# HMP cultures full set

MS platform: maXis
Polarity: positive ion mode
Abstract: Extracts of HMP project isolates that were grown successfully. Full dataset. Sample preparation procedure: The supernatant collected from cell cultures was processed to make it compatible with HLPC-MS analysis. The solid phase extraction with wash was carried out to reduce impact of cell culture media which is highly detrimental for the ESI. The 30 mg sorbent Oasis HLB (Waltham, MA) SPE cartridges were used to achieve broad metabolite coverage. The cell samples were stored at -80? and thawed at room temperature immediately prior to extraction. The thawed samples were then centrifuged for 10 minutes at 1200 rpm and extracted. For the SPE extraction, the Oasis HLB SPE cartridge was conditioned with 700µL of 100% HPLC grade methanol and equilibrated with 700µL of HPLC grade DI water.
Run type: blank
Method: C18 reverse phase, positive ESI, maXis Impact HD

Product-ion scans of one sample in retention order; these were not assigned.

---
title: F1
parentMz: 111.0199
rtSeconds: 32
moz: [87.004, 88.005, 88.023, 88.999, 96.008, 97.009, 97.028, 98.006, 99.013, 106.013]
I: [70, 10, 16, 4, 100, 33, 29, 6, 18, 14]

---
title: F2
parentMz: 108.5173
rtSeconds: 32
moz: [78.001, 87.003, 88.024, 90.950, 95.016, 96.007, 97.009, 97.969, 104.015, 105.012]
I: [44, 100, 16, 14, 24, 75, 15, 16, 15, 43]

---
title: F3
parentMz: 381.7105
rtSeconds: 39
moz: [129.103, 136.076, 137.073, 147.040, 164.042, 181.097, 215.138, 239.152, 291.156, 306.172]
I: [31, 100, 6, 6, 6, 27, 23, 12, 6, 7]

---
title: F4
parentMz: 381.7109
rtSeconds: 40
moz: [86.098, 87.050, 120.083, 129.099, 136.075, 181.095, 215.140, 280.821, 283.157, 343.236]
I: [17, 12, 15, 23, 100, 22, 20, 12, 26, 12]

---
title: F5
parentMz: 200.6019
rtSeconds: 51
moz: [110.070, 118.062, 120.080, 129.960, 135.093, 146.962, 166.061, 174.136, 176.019, 183.113]
I: [71, 22, 100, 12, 15, 17, 35, 14, 15, 28]

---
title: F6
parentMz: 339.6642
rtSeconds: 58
moz: [86.058, 120.082, 121.084, 153.059, 155.083, 171.078, 177.102, 205.094, 238.124, 315.065]
I: [29, 100, 24, 13, 12, 11, 53, 11, 23, 11]

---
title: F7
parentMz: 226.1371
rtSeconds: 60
moz: [86.094, 99.965, 112.086, 120.076, 143.115, 160.963, 178.129, 181.077, 186.954, 206.110]
I: [100, 40, 62, 43, 48, 42, 40, 60, 40, 52]

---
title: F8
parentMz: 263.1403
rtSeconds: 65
moz: [86.096, 110.072, 112.088, 203.085, 204.086, 222.953, 244.161, 245.092, 246.116, 263.139]
I: [65, 18, 11, 25, 12, 13, 16, 74, 14, 100]

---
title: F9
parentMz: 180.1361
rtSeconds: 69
moz: [84.081, 85.082, 87.103, 129.082, 129.101, 130.962, 137.091, 147.104, 162.009, 175.901]
I: [100, 6, 7, 10, 47, 5, 5, 10, 6, 6]

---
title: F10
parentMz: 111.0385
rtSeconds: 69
moz: [79.019, 87.004, 88.022, 96.009, 98.029, 99.013, 100.016, 105.014]
I: [19, 100, 9, 71, 6, 10, 5, 13]

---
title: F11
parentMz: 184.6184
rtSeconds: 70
moz: [84.957, 86.097, 93.046, 97.970, 110.071, 130.966, 132.966, 135.060, 138.067, 140.999]
I: [17, 16, 11, 13, 100, 11, 14, 12, 9, 9]

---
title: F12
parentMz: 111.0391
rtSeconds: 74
moz: [78.000, 87.004, 88.023, 89.940, 96.008, 97.028, 98.031, 99.013, 99.951, 105.004]
I: [19, 100, 40, 7, 75, 37, 12, 8, 7, 8]

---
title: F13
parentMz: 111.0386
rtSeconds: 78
moz: [77.999, 79.016, 81.960, 87.004, 88.023, 96.010, 97.029, 99.014, 105.012, 111.041]
I: [8, 17, 12, 72, 35, 100, 33, 10, 8, 8]

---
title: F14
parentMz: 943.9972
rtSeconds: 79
moz: [161.057, 308.129, 419.767, 502.009, 536.514, 609.233, 706.856, 713.588, 769.965, 943.992]
I: [15, 15, 11, 13, 13, 14, 12, 14, 15, 100]

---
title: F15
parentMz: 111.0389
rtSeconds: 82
moz: [82.064, 82.997, 87.004, 88.022, 96.008, 99.027, 99.955, 106.013, 107.019]
I: [18, 11, 100, 33, 85, 10, 7, 10, 9]

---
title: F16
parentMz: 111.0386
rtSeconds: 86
moz: [79.016, 83.048, 86.010, 87.004, 88.022, 88.105, 96.010, 99.007, 99.948, 105.013]
I: [15, 8, 8, 100, 52, 9, 44, 12, 5, 6]

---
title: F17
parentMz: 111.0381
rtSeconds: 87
moz: [77.998, 79.020, 82.063, 87.003, 88.022, 88.952, 90.002, 96.009, 99.016]
I: [19, 14, 8, 100, 74, 7, 12, 84, 12]

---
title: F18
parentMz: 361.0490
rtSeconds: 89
moz: [110.070, 129.099, 169.004, 209.002, 240.991, 317.081, 331.046, 333.053, 335.090, 361.051]
I: [12, 14, 11, 14, 17, 13, 11, 100, 38, 26]

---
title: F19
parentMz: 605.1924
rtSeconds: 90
moz: [193.018, 211.029, 299.068, 317.077, 335.091, 336.100, 343.141, 345.084, 363.088, 559.184]
I: [12, 7, 14, 30, 85, 16, 9, 18, 100, 19]

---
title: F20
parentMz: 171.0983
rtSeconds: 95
moz: [88.953, 131.929, 134.946, 143.040, 148.021, 150.032, 167.947, 171.099]
I: [7, 6, 7, 6, 9, 9, 20, 100]

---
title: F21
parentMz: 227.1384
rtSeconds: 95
moz: [86.097, 87.101, 117.994, 118.946, 136.112, 143.078, 159.969, 184.931, 199.145, 227.141]
I: [12, 9, 8, 10, 9, 13, 10, 11, 9, 100]

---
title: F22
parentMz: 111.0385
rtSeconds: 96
moz: [77.996, 78.032, 79.023, 87.003, 88.022, 92.900, 96.008, 97.024, 106.015]
I: [3, 3, 8, 100, 50, 5, 83, 5, 6]

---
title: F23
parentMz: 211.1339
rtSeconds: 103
moz: [84.958, 86.098, 91.052, 112.085, 116.072, 143.997, 167.089, 168.047, 183.153, 191.027]
I: [49, 84, 74, 53, 56, 59, 51, 53, 100, 47]

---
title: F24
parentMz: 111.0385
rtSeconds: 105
moz: [87.003, 88.023, 89.002, 94.034, 96.006, 97.008, 97.028, 99.012, 105.012, 108.956]
I: [100, 37, 10, 13, 44, 11, 29, 22, 9, 11]

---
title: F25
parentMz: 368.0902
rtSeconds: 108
moz: [84.081, 137.154, 140.070, 157.995, 195.088, 197.126, 327.067, 345.074, 346.078, 347.115]
I: [10, 10, 17, 10, 10, 16, 12, 100, 34, 32]

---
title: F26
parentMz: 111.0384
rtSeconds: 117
moz: [79.019, 87.004, 88.023, 96.009, 96.041, 97.011, 97.028, 99.013, 104.036, 109.019]
I: [8, 83, 45, 100, 4, 5, 31, 19, 4, 5]

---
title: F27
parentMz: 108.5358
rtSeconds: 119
moz: [87.003, 95.011, 96.013, 104.037]
I: [100, 10, 35, 27]

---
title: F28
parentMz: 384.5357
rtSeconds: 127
moz: [86.099, 110.071, 155.090, 229.153, 235.129, 259.134, 294.124, 303.040, 315.155, 363.170]
I: [23, 100, 30, 26, 20, 23, 21, 20, 20, 28]

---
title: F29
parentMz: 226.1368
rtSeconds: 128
moz: [86.095, 91.055, 112.084, 125.070, 136.075, 147.041, 153.105, 181.096, 194.054, 197.129]
I: [6, 21, 11, 34, 35, 6, 14, 100, 6, 6]

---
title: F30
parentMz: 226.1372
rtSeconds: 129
moz: [89.940, 112.088, 117.074, 119.046, 120.080, 125.073, 136.075, 181.099, 184.992, 186.980]
I: [14, 34, 13, 13, 14, 31, 90, 100, 15, 15]

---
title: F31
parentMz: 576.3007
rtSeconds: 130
moz: [217.117, 245.130, 259.136, 266.125, 314.168, 331.155, 419.722, 420.222, 428.218, 576.295]
I: [37, 37, 34, 33, 100, 33, 32, 41, 32, 61]

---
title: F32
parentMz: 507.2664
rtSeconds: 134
moz: [110.070, 127.082, 129.101, 147.110, 244.165, 248.151, 266.157, 377.204, 488.292, 507.267]
I: [24, 6, 13, 7, 32, 6, 7, 5, 9, 100]

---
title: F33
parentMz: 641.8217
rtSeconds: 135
moz: [110.070, 166.060, 217.120, 235.117, 269.106, 314.170, 315.171, 397.164, 485.243, 641.821]
I: [21, 19, 49, 17, 48, 100, 21, 26, 21, 81]

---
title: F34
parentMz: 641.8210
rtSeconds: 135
moz: [110.071, 166.062, 217.120, 235.119, 266.124, 269.107, 314.172, 397.163, 533.761, 641.821]
I: [22, 19, 64, 25, 21, 49, 100, 24, 24, 69]

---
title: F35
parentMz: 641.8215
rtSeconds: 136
moz: [110.070, 217.115, 266.124, 269.106, 314.171, 315.176, 397.164, 485.243, 533.766, 641.824]
I: [26, 26, 13, 34, 100, 20, 13, 27, 19, 62]

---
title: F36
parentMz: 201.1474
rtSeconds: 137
moz: [86.096, 87.097, 97.075, 115.084, 132.101, 156.095, 158.089, 175.114, 185.103, 189.063]
I: [100, 9, 8, 10, 20, 8, 7, 9, 8, 7]

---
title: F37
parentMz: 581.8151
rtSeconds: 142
moz: [86.058, 127.086, 143.080, 143.118, 171.077, 183.149, 411.729, 496.761, 497.263, 497.767]
I: [8, 7, 7, 15, 14, 7, 14, 100, 60, 17]

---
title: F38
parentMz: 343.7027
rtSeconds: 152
moz: [112.086, 120.080, 127.086, 142.097, 156.095, 169.108, 186.135, 214.130, 229.154, 230.157]
I: [20, 12, 14, 32, 17, 26, 21, 48, 100, 13]

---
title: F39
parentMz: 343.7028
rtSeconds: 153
moz: [112.087, 127.086, 142.097, 156.094, 169.108, 186.134, 214.129, 229.154, 230.158, 311.182]
I: [11, 8, 32, 19, 15, 10, 29, 100, 13, 10]

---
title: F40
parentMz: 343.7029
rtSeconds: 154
moz: [112.086, 120.080, 142.097, 156.094, 169.108, 186.135, 214.129, 229.155, 230.158, 311.184]
I: [12, 9, 34, 15, 14, 11, 33, 100, 10, 10]

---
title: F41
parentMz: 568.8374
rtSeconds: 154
moz: [86.096, 115.088, 129.101, 198.121, 213.086, 226.118, 230.114, 231.118, 339.204, 468.243]
I: [9, 4, 9, 8, 7, 12, 100, 9, 8, 5]

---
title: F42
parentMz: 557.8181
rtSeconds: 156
moz: [136.075, 155.081, 217.133, 235.144, 244.165, 245.129, 263.139, 360.192, 426.753, 427.253]
I: [58, 24, 35, 55, 20, 33, 40, 100, 81, 36]

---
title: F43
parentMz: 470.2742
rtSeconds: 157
moz: [120.079, 127.086, 155.080, 229.154, 230.158, 342.204, 356.202, 404.726, 405.227, 410.250]
I: [6, 26, 26, 100, 14, 23, 14, 15, 7, 12]

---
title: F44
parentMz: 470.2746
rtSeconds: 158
moz: [86.095, 120.081, 127.086, 155.081, 229.154, 230.158, 342.201, 342.702, 356.199, 404.733]
I: [10, 8, 10, 16, 100, 10, 12, 8, 10, 11]

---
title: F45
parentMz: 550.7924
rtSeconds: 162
moz: [136.075, 155.081, 213.088, 217.132, 230.113, 231.116, 235.144, 263.139, 337.223, 365.218]
I: [25, 16, 9, 14, 100, 10, 16, 9, 11, 19]

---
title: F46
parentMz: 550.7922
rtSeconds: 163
moz: [136.075, 155.081, 217.133, 230.113, 231.117, 235.143, 245.127, 263.138, 337.222, 365.218]
I: [24, 14, 8, 100, 9, 16, 8, 8, 12, 17]

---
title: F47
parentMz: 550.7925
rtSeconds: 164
moz: [136.074, 155.080, 183.149, 213.087, 217.133, 230.113, 231.116, 235.144, 337.222, 365.219]
I: [30, 18, 10, 10, 13, 100, 14, 15, 14, 19]

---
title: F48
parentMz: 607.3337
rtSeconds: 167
moz: [86.096, 136.075, 155.080, 183.149, 185.164, 213.160, 217.132, 230.113, 231.117, 365.218]
I: [10, 14, 14, 11, 16, 10, 9, 100, 9, 10]

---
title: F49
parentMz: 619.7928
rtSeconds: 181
moz: [155.080, 183.147, 243.942, 246.923, 274.924, 286.124, 311.944, 393.685, 539.998, 619.795]
I: [19, 11, 21, 20, 14, 11, 11, 11, 13, 100]

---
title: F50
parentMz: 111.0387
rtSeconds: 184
moz: [79.017, 86.973, 87.005, 88.022, 96.006, 97.027, 105.014, 106.016]
I: [64, 6, 100, 27, 80, 11, 15, 14]

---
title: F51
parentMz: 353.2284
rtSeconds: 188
moz: [88.953, 101.069, 129.064, 178.062, 214.031, 268.106, 331.207, 332.650, 333.144, 353.229]
I: [8, 9, 8, 8, 11, 8, 8, 19, 13, 100]

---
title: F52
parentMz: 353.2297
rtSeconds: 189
moz: [88.037, 134.038, 259.955, 306.939, 307.066, 326.932, 349.118, 351.215, 351.246, 353.227]
I: [12, 20, 17, 15, 13, 15, 14, 16, 14, 100]

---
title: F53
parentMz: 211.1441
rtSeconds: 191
moz: [84.960, 86.096, 125.985, 143.994, 146.048, 149.939, 164.984, 175.090, 193.017, 211.146]
I: [15, 17, 14, 20, 10, 12, 11, 9, 10, 100]

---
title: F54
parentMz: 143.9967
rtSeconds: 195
moz: [79.018, 84.958, 88.023, 97.027, 102.964, 111.041, 120.987, 121.968, 122.037, 143.999]
I: [56, 17, 100, 28, 7, 13, 14, 17, 8, 10]

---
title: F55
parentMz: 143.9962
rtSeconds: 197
moz: [79.018, 84.958, 88.023, 90.020, 97.026, 102.040, 111.038, 120.042, 122.016, 131.961]
I: [24, 34, 100, 25, 61, 35, 24, 37, 39, 19]

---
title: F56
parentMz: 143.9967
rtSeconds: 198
moz: [79.017, 81.014, 84.960, 88.023, 91.029, 97.026, 111.039, 121.968, 122.019, 126.027]
I: [29, 9, 10, 100, 18, 35, 39, 11, 13, 9]

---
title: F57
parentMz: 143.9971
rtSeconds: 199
moz: [79.018, 84.959, 88.023, 88.097, 97.026, 98.031, 100.028, 102.972, 109.033, 122.015]
I: [29, 22, 100, 6, 17, 13, 6, 11, 6, 16]

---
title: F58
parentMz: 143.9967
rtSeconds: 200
moz: [79.019, 84.961, 88.022, 97.028, 100.034, 102.032, 109.037, 111.039, 120.024, 122.013]
I: [45, 12, 100, 35, 24, 6, 6, 23, 7, 8]

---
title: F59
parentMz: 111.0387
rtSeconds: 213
moz: [77.998, 82.063, 87.003, 96.009]
I: [14, 13, 84, 100]

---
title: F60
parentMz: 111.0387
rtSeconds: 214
moz: [77.998, 79.017, 86.022, 87.004, 88.023, 96.009, 97.028, 99.012, 100.038, 105.021]
I: [12, 19, 9, 100, 45, 87, 30, 15, 14, 7]

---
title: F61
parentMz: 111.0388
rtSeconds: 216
moz: [77.997, 79.017, 87.003, 88.023, 93.013, 96.008, 97.028, 100.029, 108.020]
I: [9, 19, 47, 28, 13, 100, 30, 11, 10]

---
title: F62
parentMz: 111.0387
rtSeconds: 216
moz: [79.014, 86.022, 87.004, 88.023, 94.012, 96.009, 97.008, 97.028, 99.015, 105.014]
I: [7, 8, 100, 76, 8, 99, 12, 70, 12, 14]

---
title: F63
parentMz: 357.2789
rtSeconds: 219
moz: [107.085, 121.101, 145.101, 161.132, 217.198, 220.929, 221.156, 247.167, 275.198, 357.282]
I: [18, 16, 16, 22, 25, 24, 25, 15, 16, 100]

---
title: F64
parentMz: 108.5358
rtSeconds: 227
moz: [77.999, 82.064, 87.003, 88.024, 95.011, 96.009, 105.018]
I: [18, 23, 100, 14, 17, 75, 25]

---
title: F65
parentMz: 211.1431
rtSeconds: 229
moz: [80.945, 84.962, 86.958, 98.060, 131.937, 143.997, 165.008, 188.968, 194.118, 211.146]
I: [12, 15, 12, 12, 16, 18, 12, 14, 11, 100]

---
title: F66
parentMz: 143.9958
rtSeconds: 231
moz: [79.018, 84.959, 88.023, 91.028, 97.026, 100.034, 100.911, 102.038, 109.037, 120.025]
I: [60, 9, 100, 15, 21, 39, 13, 24, 12, 8]

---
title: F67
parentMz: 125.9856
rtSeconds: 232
moz: [84.960, 88.021, 93.018, 102.975, 103.906, 111.995]
I: [100, 12, 11, 12, 7, 13]

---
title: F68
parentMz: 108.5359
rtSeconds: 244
moz: [77.998, 82.996, 87.004, 88.024, 95.010, 96.010, 105.010, 106.038]
I: [12, 9, 60, 10, 21, 100, 10, 12]

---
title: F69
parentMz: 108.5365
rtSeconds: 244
moz: [77.997, 86.004, 87.004, 91.941, 95.012, 95.992, 96.010, 105.015]
I: [30, 37, 86, 18, 21, 21, 100, 15]

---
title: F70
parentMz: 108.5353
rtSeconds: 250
moz: [86.004, 87.003, 95.990, 96.012, 96.093, 97.030, 99.946, 104.035, 105.011]
I: [5, 96, 13, 100, 8, 13, 8, 11, 26]

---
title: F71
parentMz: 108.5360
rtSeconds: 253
moz: [78.001, 86.004, 87.003, 95.011, 96.008, 104.028, 105.013]
I: [22, 28, 100, 12, 49, 14, 32]

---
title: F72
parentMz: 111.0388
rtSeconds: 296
moz: [79.016, 87.005, 88.023, 96.008, 97.010, 97.029, 99.013, 100.034, 105.013, 106.034]
I: [11, 51, 46, 100, 13, 65, 20, 14, 10, 17]

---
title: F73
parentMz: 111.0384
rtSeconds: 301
moz: [79.017, 87.004, 88.021, 96.009, 97.028, 100.011, 101.028, 105.012, 106.013, 108.018]
I: [22, 77, 50, 100, 29, 49, 13, 19, 22, 13]

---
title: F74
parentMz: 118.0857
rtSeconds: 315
moz: [112.953, 118.084]
I: [5, 100]

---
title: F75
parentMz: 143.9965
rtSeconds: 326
moz: [79.017, 88.022, 91.028, 97.028, 100.031, 102.035, 111.039, 120.041, 121.967, 122.012]
I: [21, 100, 7, 60, 12, 13, 20, 8, 8, 3]

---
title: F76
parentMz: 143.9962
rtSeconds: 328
moz: [79.019, 84.959, 85.042, 88.023, 97.028, 100.031, 102.032, 109.040, 111.038, 120.044]
I: [26, 15, 5, 100, 65, 26, 5, 4, 39, 11]

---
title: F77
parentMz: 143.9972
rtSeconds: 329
moz: [79.019, 82.024, 84.959, 88.023, 97.027, 100.036, 102.037, 103.040, 111.039, 121.962]
I: [45, 9, 12, 100, 66, 21, 14, 8, 50, 11]

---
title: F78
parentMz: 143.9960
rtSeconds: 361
moz: [79.019, 85.036, 88.024, 91.010, 96.126, 97.028, 100.034, 102.037, 104.045, 111.039]
I: [48, 8, 100, 5, 6, 82, 11, 8, 5, 55]

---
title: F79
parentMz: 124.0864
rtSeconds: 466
moz: [123.093, 123.818, 124.053, 124.086, 124.169, 124.323]
I: [20, 3, 7, 100, 5, 3]

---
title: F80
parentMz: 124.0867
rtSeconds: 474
moz: [84.052, 124.086]
I: [7, 100]

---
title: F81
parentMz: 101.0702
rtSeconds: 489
moz: [83.085, 101.070]
I: [11, 100]

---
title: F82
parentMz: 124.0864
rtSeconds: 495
moz: [123.056, 123.090, 124.039, 124.086]
I: [3, 17, 3, 100]

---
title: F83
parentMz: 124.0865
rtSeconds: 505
moz: [83.059, 124.087]
I: [8, 100]

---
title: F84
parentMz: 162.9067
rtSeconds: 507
moz: [80.944, 80.962, 83.062, 111.060, 123.091, 124.085, 148.086]
I: [8, 18, 5, 11, 10, 100, 10]

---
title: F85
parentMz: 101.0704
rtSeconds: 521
moz: [100.075, 100.110, 101.070]
I: [19, 11, 100]

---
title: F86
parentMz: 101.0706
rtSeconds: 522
moz: [83.085, 101.070]
I: [5, 100]

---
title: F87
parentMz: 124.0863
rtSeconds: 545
moz: [83.061, 124.086]
I: [4, 100]

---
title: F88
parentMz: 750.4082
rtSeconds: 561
moz: [147.119, 219.094, 257.041, 693.357, 694.367, 695.362, 709.379, 710.384, 711.378, 712.382]
I: [7, 10, 6, 13, 6, 8, 100, 67, 56, 27]

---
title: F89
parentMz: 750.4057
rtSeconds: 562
moz: [147.119, 471.153, 693.350, 694.361, 695.348, 709.382, 710.386, 711.383, 712.389, 713.392]
I: [4, 5, 19, 6, 9, 100, 41, 40, 14, 3]

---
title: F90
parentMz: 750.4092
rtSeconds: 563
moz: [147.119, 191.142, 219.092, 331.142, 693.347, 694.356, 709.379, 710.385, 711.380, 712.381]
I: [7, 10, 13, 7, 13, 5, 100, 56, 54, 19]

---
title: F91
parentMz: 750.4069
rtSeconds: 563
moz: [147.116, 219.094, 331.141, 693.350, 694.349, 709.378, 710.383, 711.380, 712.386, 750.397]
I: [3, 7, 6, 10, 3, 100, 51, 51, 16, 4]

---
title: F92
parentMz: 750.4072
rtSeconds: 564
moz: [219.092, 471.151, 487.186, 693.359, 694.347, 695.353, 709.383, 710.384, 711.381, 712.382]
I: [4, 4, 5, 7, 5, 7, 100, 59, 42, 16]

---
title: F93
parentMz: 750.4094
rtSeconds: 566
moz: [219.090, 317.034, 331.149, 653.324, 693.358, 695.348, 709.383, 710.383, 711.379, 712.381]
I: [10, 6, 5, 7, 14, 10, 100, 49, 41, 19]

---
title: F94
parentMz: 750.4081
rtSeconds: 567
moz: [219.089, 299.021, 317.035, 471.150, 677.338, 693.343, 709.382, 710.384, 711.384, 712.376]
I: [11, 9, 13, 13, 8, 13, 100, 70, 68, 40]

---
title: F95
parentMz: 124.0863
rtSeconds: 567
moz: [123.051, 123.091, 123.181, 124.086]
I: [2, 16, 1, 100]

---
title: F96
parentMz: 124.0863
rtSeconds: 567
moz: [83.064, 124.086]
I: [4, 100]

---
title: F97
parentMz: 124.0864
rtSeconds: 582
moz: [81.033, 124.085]
I: [2, 100]

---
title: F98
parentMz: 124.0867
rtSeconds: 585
moz: [123.052, 123.089, 123.964, 124.036, 124.087]
I: [6, 26, 7, 4, 100]

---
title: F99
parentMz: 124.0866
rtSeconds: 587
moz: [83.060, 124.087]
I: [4, 100]

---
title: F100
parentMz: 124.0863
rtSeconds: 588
moz: [83.068, 124.087]
I: [1, 100]
